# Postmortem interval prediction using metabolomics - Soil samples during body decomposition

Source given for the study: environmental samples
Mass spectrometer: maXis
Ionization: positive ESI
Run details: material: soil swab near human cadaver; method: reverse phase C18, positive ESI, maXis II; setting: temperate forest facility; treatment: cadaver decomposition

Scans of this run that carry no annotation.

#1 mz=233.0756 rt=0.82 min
strong (>30%): 105.0399 139.0641 154.8138 188.1055 208.8748 215.0275 215.0793 223.0185 223.9579 231.1681

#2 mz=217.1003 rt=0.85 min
strong (>30%): 217.0984
medium (5-30%): 172.9660 183.0997 185.0358 199.0909 201.0256 215.0154

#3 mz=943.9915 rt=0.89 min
strong (>30%): 943.9993
medium (5-30%): 95.0078 368.4398 393.1300 518.2074 543.9170 545.9213 609.0017 657.9794 789.9887
weak (<5%): 251.1056 354.6685 533.2942 601.0510 662.9554 902.9970 927.7375

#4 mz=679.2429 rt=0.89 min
strong (>30%): 337.0999 365.1358
medium (5-30%): 338.1105 366.1431
weak (<5%): 339.1080 351.0939 366.0525 366.0774 367.1250

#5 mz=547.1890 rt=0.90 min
strong (>30%): 337.1079
medium (5-30%): 233.0662 338.1029
weak (<5%): 205.0124 321.9015 511.1340

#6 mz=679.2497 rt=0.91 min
strong (>30%): 337.1012 365.1313
medium (5-30%): 243.1000 338.1111 366.1392
weak (<5%): 163.0772 197.0114 339.1060 364.1011 367.1299

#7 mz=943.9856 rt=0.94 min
strong (>30%): 943.9922
medium (5-30%): 209.0349 319.9175 343.1943 366.0787 385.0657 417.0744 459.0923 469.9333 566.9654 574.0316 632.3318 678.2649 732.9131 789.9221 790.0028
weak (<5%): 677.9747 678.9713 868.8339 872.1843

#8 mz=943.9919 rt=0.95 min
strong (>30%): 943.9860
medium (5-30%): 265.0412 299.9262 341.9266 399.0890 446.9310 496.8036 546.9671 564.1810 565.9221 663.3401 749.1197 903.0397 908.1602
weak (<5%): 568.0569

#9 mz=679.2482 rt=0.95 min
strong (>30%): 337.1007 365.1338
medium (5-30%): 338.1061 365.0664 366.1199 366.1397
weak (<5%): 339.1066 367.1242

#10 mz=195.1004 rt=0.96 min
strong (>30%): 195.0573 195.0989 195.1258
medium (5-30%): 194.0621 194.1039

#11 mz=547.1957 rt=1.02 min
strong (>30%): 337.1040 338.1065
medium (5-30%): 233.0780 335.1213 336.9645 337.0373 338.0556 413.2403
weak (<5%): 229.2578 338.0058 339.1163 342.9325 365.1237 500.1058 516.1109 545.1916

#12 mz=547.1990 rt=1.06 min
strong (>30%): 337.1000
medium (5-30%): 233.0780 338.1080
weak (<5%): 336.9976

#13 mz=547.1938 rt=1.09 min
strong (>30%): 337.1039
medium (5-30%): 233.0934 327.0951 338.1082 338.7219 339.1434 389.0945
weak (<5%): 340.7029

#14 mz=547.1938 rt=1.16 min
strong (>30%): 337.1035
medium (5-30%): 233.0684 336.9511 338.1102 339.0866
weak (<5%): 120.0823 231.0633 234.0157 236.0784 305.1399 338.1432

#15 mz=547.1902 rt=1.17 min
strong (>30%): 337.1002
medium (5-30%): 233.0279 233.0706 336.9629 337.0381 338.0698 338.1075 365.1182
weak (<5%): 170.0690 179.0076 202.0483 313.0938 337.0099 339.1269 342.0556 394.9569 399.0654 448.9740 525.2740

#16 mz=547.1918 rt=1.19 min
strong (>30%): 337.1003
medium (5-30%): 233.0780 338.1010 365.1284
weak (<5%): 149.0602 196.0639 233.0303 338.0277 339.1115 365.0898 366.0901 389.0363 409.1365 481.0728 544.1217

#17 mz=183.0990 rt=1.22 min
strong (>30%): 141.9538 159.9669 183.1018
medium (5-30%): 90.9423 93.0691 101.0626 139.0714 140.1156 159.9451 160.0464

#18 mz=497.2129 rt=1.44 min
strong (>30%): 337.1028
medium (5-30%): 247.0948 285.0680 287.0587 334.1747 336.9909 337.0295 338.1120
weak (<5%): 233.0732 290.0187 309.1141 309.8420 312.0996 333.2084 338.0418 339.0823 340.1272 353.0446 359.0702 475.1268

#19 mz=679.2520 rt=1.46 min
strong (>30%): 337.1030 365.1342
medium (5-30%): 338.1073 366.1297
weak (<5%): 336.9973 339.1112 365.0465 367.1488

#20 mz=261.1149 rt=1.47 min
strong (>30%): 261.1158
medium (5-30%): 207.0615 217.0854 229.0488 244.0455

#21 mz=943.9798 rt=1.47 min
strong (>30%): 943.9841
medium (5-30%): 283.0015 285.8679 294.9146 482.1154 632.8532 657.9998 901.8502
weak (<5%): 300.0674 337.2293 445.1094 565.9296 632.1232 648.9501 665.2172 733.1479 769.9373 800.2386 924.5364

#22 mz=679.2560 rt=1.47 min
strong (>30%): 337.1045 365.1331
medium (5-30%): 366.1368 367.1391
weak (<5%): 338.1014

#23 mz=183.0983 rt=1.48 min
strong (>30%): 159.9622 183.0996
medium (5-30%): 97.9710 131.9520 159.9212 177.9782

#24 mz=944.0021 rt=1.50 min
strong (>30%): 943.9909
medium (5-30%): 327.0585 575.0052 873.7889
weak (<5%): 355.9052 370.8159 464.2112 572.1816 578.8162 580.5106 613.1308 663.2058 781.4254 798.0388 901.9686 934.1293

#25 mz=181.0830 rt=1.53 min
strong (>30%): 181.0793
medium (5-30%): 84.9618 123.0442 163.0809 165.0795
weak (<5%): 108.8746 159.9695

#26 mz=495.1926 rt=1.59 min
strong (>30%): 337.1038
medium (5-30%): 284.1597 306.2029 337.0282 338.1140 367.1522 401.1312
weak (<5%): 338.0708 339.1184 340.2037 480.2993

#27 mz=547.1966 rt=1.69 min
strong (>30%): 337.0992 338.1080
medium (5-30%): 115.9589 233.0808 233.9979 433.9072
weak (<5%): 205.0696 216.0249 225.0217 234.0446 239.0612 264.0684 299.0966 307.1397 336.9863 337.7734 337.9996 339.1342 365.1325 527.1280

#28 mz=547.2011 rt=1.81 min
strong (>30%): 337.1039
medium (5-30%): 233.0699 338.0696 338.1053
weak (<5%): 133.9570 160.9874 208.1034 265.0933 276.0120 326.1545 337.9608 365.1583 527.1593

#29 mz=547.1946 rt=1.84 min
strong (>30%): 337.1049
medium (5-30%): 233.0720 248.0839 338.1105
weak (<5%): 105.0276 133.9596 234.0869 339.1127 366.1447 430.9215 527.0012

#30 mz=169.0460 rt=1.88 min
strong (>30%): 169.0494
medium (5-30%): 109.0669 141.0466 141.8700

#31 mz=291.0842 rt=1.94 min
strong (>30%): 123.0384 139.0048 139.0254 139.0420 165.0496 291.0811
medium (5-30%): 102.9822 110.9750 122.8941 147.0252 147.0439 162.0647 163.0277 163.0789 165.0265 167.0331 179.0664 180.0740 237.1167 246.1048 249.0483 249.0697 255.0175 259.2442 268.9547 273.0731 274.0712 276.1211

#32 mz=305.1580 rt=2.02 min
strong (>30%): 305.1561
weak (<5%): 105.0630 127.0428 145.0182 163.0711 175.1028 215.0156 249.0405 251.1528 252.0608 259.0744 259.1076 294.9982

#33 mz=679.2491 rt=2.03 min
strong (>30%): 337.1035 365.1357
medium (5-30%): 338.1071 366.1382
weak (<5%): 367.1375

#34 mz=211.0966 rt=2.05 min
strong (>30%): 105.0338 149.0386 149.0550 211.0931
medium (5-30%): 123.0403 133.1004 150.0175 150.0505 151.0578 151.9279 153.0846
weak (<5%): 149.1550

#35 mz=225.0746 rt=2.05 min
strong (>30%): 225.0722
medium (5-30%): 112.0749 134.0642 189.1205 207.0989 207.1351 223.0479

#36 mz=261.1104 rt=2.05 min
strong (>30%): 157.0515 167.0998 171.1154 185.0917 195.0337 199.0548 199.1116 205.1116 215.0014 215.0207 228.1248 236.0474 242.1090 243.1266 251.0582
medium (5-30%): 184.2250

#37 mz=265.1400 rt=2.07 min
strong (>30%): 175.0521 247.1256 265.1382
medium (5-30%): 81.0657 121.0715 126.0966 140.0747 158.0451 172.0841 174.9942 175.1134 180.0849 187.1129 192.0971 203.1006 217.1218 229.0861 229.1131 235.1163 235.1384 239.0149 240.0078 248.1099 249.0924 249.1121 263.2103
weak (<5%): 133.0938 233.0517

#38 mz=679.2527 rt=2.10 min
strong (>30%): 337.1025 365.1331
medium (5-30%): 338.1067 366.1375 367.1442

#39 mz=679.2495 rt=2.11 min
strong (>30%): 337.1009 365.1323
medium (5-30%): 338.1107 366.1361 367.1378

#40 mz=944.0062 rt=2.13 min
strong (>30%): 943.9965
medium (5-30%): 167.0610 257.0782 400.0242 426.0654 431.1008 451.4923 565.9279 566.9116 580.9736 595.1202 608.6927 621.2318 642.9434 663.3372 723.0674 901.9743 938.0764
weak (<5%): 228.9535 257.9551 295.7129 328.1111 467.1584 527.1340 543.1335 783.0486 903.1046

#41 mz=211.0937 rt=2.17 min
strong (>30%): 105.0302 149.0594 211.0916
medium (5-30%): 99.0409 107.0371 109.0326 134.0883 135.0785 150.0638 164.0701 165.0858 184.0690 195.0392 195.0966
weak (<5%): 107.9715

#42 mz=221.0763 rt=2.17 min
strong (>30%): 221.0726
medium (5-30%): 105.0357 160.1117 170.0619 202.0809

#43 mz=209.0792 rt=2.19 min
strong (>30%): 209.0780
medium (5-30%): 97.9892 105.0349 151.1082 167.0599 193.0534 193.9941
weak (<5%): 85.0421 147.1422 164.0660 170.0811 194.0522

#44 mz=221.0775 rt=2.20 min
strong (>30%): 89.0632 132.0019 159.0370 160.9942 163.0370 197.0739 215.0685

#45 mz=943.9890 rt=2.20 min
strong (>30%): 943.9811
medium (5-30%): 265.0465 325.0671 370.9973 441.1190 454.9278 466.2799 482.1782 501.1662 518.2599 559.0203 559.1611 593.0634 635.1750 661.1694 695.1655 703.1763 911.1875
weak (<5%): 468.0907 484.4316 503.1535 892.4923

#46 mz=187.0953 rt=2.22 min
strong (>30%): 123.0804 151.0619 169.0827 187.0932
medium (5-30%): 81.0680 105.0741 116.0751 123.0635 133.0702 140.0700 151.0776 153.0902 155.0284 157.0995 168.9937 169.0537 171.0571 181.9571

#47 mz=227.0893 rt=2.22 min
strong (>30%): 125.0630 137.0560 149.0606 160.9881 178.0579 181.0569 189.0456 191.1140 199.0897 209.0384 209.0815 209.1447 212.0936
medium (5-30%): 141.9200 169.1163 209.2188

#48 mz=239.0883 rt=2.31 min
strong (>30%): 95.0873 109.1061 135.0893 137.1303 147.0813 163.0312 163.0432 163.0717 163.9075 165.0857 175.0580 181.0689 196.9987 223.1395 233.0363
medium (5-30%): 113.0610 219.0855

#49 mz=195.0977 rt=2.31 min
strong (>30%): 97.1009 107.0530 131.9758 149.0215 151.0244 151.0697 154.9616 163.0712 167.0796 179.1034

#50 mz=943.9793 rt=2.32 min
strong (>30%): 943.9807
medium (5-30%): 281.1403 324.0374 328.1353 369.1879 371.0889 461.1331 465.2584 491.1033 502.1711 507.2529 555.1149 555.2055 557.3639 564.1534 585.1349 597.9734 626.1867 659.1544 678.9671 697.1268 699.8682 716.1680 787.1716 794.1448 839.4852 941.9460 942.2534

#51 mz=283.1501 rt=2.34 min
strong (>30%): 283.1543
medium (5-30%): 107.0797 125.0977 151.0693 163.0330 163.1413 181.1544 185.1499 187.0387 205.1975 215.0920 221.0733 231.1283 242.0189 261.0938 263.2245 265.0851 265.2499 266.2478 267.1105 273.0306 281.1105
weak (<5%): 105.0308 247.2347 259.0334 265.1330
